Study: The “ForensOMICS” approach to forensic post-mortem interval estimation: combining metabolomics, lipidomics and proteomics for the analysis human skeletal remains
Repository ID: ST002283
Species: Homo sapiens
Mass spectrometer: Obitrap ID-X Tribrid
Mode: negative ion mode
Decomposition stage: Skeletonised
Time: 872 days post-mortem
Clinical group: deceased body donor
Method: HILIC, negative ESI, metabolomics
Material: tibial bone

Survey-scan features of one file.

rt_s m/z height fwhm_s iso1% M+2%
128 929.703 3.4e5 10 - -
128 409.330 2.8e5 10 - -
128 688.548 1.9e5 4 - -
128 741.456 1.6e5 7 - -
128 640.448 1.1e5 11 - -
128 415.304 1.1e5 6 - -
128 763.437 1.1e5 3 - -
128 411.358 1.0e5 7 - -
128 550.410 1.0e5 11 - -
128 893.669 9.8e4 7 - -
128 659.427 9.6e4 15 - -
128 658.474 9.2e4 8 - -
128 912.657 8.6e4 3 - -
129 703.570 2.8e5 12 54 25
129 485.311 2.5e5 8 - -
129 585.508 2.4e5 6 45 -
129 758.483 1.5e5 9 - -
129 359.213 1.3e5 8 - -
129 377.245 1.2e5 4 - -
129 404.254 1.1e5 4 - -
129 675.557 1.0e5 6 - -
129 680.580 3.0e5 8 66 -
129 396.289 3.0e5 7 - -
129 947.712 2.5e5 7 46 -
129 437.337 2.4e5 6 - -
129 670.454 2.3e5 17 46 -
129 383.315 2.1e5 10 - -
129 391.284 1.9e5 7 - -
129 714.564 1.7e5 6 43 -
129 373.273 1.6e5 14 - -
129 920.688 1.5e5 14 - -
129 595.457 1.5e5 7 - -
129 451.206 1.4e5 12 - -
129 526.409 1.4e5 10 - -
129 644.436 1.4e5 6 - -
129 415.280 1.3e5 4 - -
129 668.435 1.3e5 5 - -
129 662.990 1.0e5 3 - -
129 697.558 1.0e5 3 - -
129 698.571 9.9e4 10 - -
129 414.276 9.6e4 3 - -
129 416.315 9.1e4 9 - -
129 716.581 9.0e4 8 - -
129 527.393 9.0e4 33 - -
129 634.537 8.9e4 7 - -
129 361.250 8.8e4 7 - -
129 552.399 8.6e4 7 - -
129 660.489 8.1e4 7 - -
129 497.202 8.1e4 5 - -
129 359.234 8.0e4 3 - -
129 432.323 6.4e4 5 - -
129 660.522 5.9e4 3 - -
130 365.268 1.7e5 7 - -
130 414.300 1.3e5 6 - -
130 459.343 9.8e4 3 - -
130 420.271 8.3e4 5 - -
130 379.241 8.2e4 9 - -
130 415.317 7.3e4 3 - -
130 464.373 7.3e4 11 - -
130 593.442 6.4e4 3 - -
130 668.472 5.4e4 8 - -
131 661.442 1.6e5 9 - -
131 616.985 1.1e5 6 - -
131 665.007 1.1e5 5 - -
131 724.589 1.0e5 4 - -
131 641.417 7.9e4 9 - -
131 497.383 7.0e4 11 - -
131 425.203 6.1e4 4 - -
131 375.289 3.3e5 8 - -
131 552.425 3.2e5 10 22 -
131 681.001 3.1e5 6 - -
131 367.283 2.7e5 8 - -
131 400.305 2.1e5 5 - -
131 643.432 2.0e5 7 - -
131 571.435 2.0e5 13 - -
131 598.395 1.9e5 12 60 -
131 886.526 1.3e5 6 68 -
131 922.502 1.3e5 8 46 -
131 508.399 1.3e5 6 - -
131 999.705 1.0e5 7 - -
131 402.276 9.6e4 8 - -
131 434.286 9.1e4 13 - -
131 460.342 8.9e4 3 - -
131 402.321 8.2e4 5 - -
131 416.336 7.9e4 6 - -
131 537.378 6.6e4 4 - -
131 427.341 6.0e4 13 - -
131 504.368 5.3e4 6 - -
132 693.453 3.0e5 13 - -
132 393.261 2.1e5 8 - -
132 659.116 1.4e5 6 68 50
132 571.206 1.3e5 4 - -
132 448.341 1.1e5 15 - -
132 613.539 7.5e4 2 - -
132 688.461 1.6e5 6 - -
132 464.336 1.5e5 15 - -
132 370.258 1.3e5 6 - -
132 401.308 1.1e5 3 - -
132 409.271 8.6e4 7 - -
132 667.430 8.6e4 8 - -
132 548.394 5.1e4 4 - -
133 419.299 3.3e5 5 17 -
133 451.353 2.7e5 5 22 -
133 460.304 2.6e5 6 27 -
133 541.319 1.9e5 5 28 -
133 373.043 1.7e5 7 38 -
133 600.425 1.6e5 14 - -
133 680.509 1.5e5 10 - -
133 539.430 1.4e5 13 - -
133 386.281 1.3e5 5 - -
133 413.309 9.4e4 6 - -
133 426.356 9.2e4 11 - -
133 686.447 7.9e4 9 71 -
133 461.325 7.2e4 16 - -
133 516.404 7.0e4 11 - -
133 391.246 7.0e4 3 - -
133 375.165 6.7e4 3 - -
133 577.368 6.4e4 8 - -
133 605.241 6.4e4 5 - -
134 419.049 2.4e5 8 25 23
134 694.454 1.8e5 10 - -
134 385.294 1.3e5 6 - -
134 424.313 1.2e5 6 - -
134 405.265 1.0e5 12 - -
134 395.242 9.1e4 5 - -
134 743.601 8.0e4 4 - -
134 381.261 7.9e4 5 - -
134 639.194 7.9e4 4 - -
134 564.329 7.8e4 7 - -
134 482.292 7.5e4 4 - -
134 376.292 7.4e4 6 - -
134 607.538 7.0e4 6 - -
134 477.295 6.7e4 4 - -
134 418.331 5.0e4 6 - -
134 444.310 2.8e5 7 33 -
134 406.331 1.8e5 9 - -
134 430.352 1.7e5 7 36 -
134 646.452 1.7e5 13 - -
134 745.446 1.5e5 9 56 -
134 394.294 1.3e5 6 - -
134 384.310 1.3e5 5 - -
134 404.277 6.9e4 3 - -
134 770.456 6.5e4 5 - -
134 694.490 5.1e4 5 - -
135 483.367 3.2e5 16 31 -
135 388.284 2.6e5 6 28 -
135 403.303 1.9e5 6 - -
135 665.518 1.3e5 16 - -
135 395.277 1.2e5 10 - -
135 466.388 1.2e5 11 - -
135 393.276 1.0e5 7 - -
135 938.699 9.0e4 22 - -
135 390.266 6.9e4 5 - -
135 707.439 5.8e4 6 - -
135 639.508 5.8e4 4 - -
135 610.373 5.6e4 3 - -
135 421.278 5.4e4 9 - -
135 663.503 4.6e4 2 - -
135 669.456 2.3e5 19 - -
135 715.003 1.5e5 6 - -
135 623.534 1.3e5 5 - -
135 730.998 1.3e5 6 - -
135 683.422 9.7e4 10 - -
135 457.351 7.9e4 10 - -
135 769.453 7.9e4 10 - -
135 530.367 5.3e4 6 - -
135 666.982 4.7e4 5 - -
135 453.296 4.6e4 6 - -
135 706.525 4.5e4 4 - -
136 435.346 3.0e5 22 - -
136 441.357 2.0e5 6 30 -
136 551.355 1.0e5 14 - -
136 813.432 7.7e4 7 - -
136 723.465 5.5e4 4 - -
136 535.362 1.2e5 24 45 -
136 613.365 9.0e4 7 - -
136 439.355 5.1e4 3 - -
137 769.601 1.1e5 6 - -
137 399.329 8.4e4 9 - -
137 462.357 7.2e4 11 - -
137 874.675 6.7e4 3 63 -
137 499.376 4.7e4 3 - -
138 509.335 1.4e5 5 - -
138 380.287 5.8e4 3 - -
138 496.303 2.5e5 6 41 -
138 760.589 1.9e5 5 54 -
138 384.274 1.3e5 8 - -
138 436.349 8.7e4 10 - -
138 572.437 7.3e4 15 - -
138 600.373 7.3e4 11 - -
138 460.341 6.7e4 4 - -
138 505.313 5.3e4 4 - -
138 537.434 5.3e4 4 - -
138 429.157 4.6e4 3 - -
139 354.300 3.4e5 9 25 -
139 368.081 2.9e5 38 19 -
139 421.294 2.8e5 7 23 -
139 682.524 2.5e5 9 - -
139 351.289 1.7e5 9 - -
139 427.156 1.5e5 3 - -
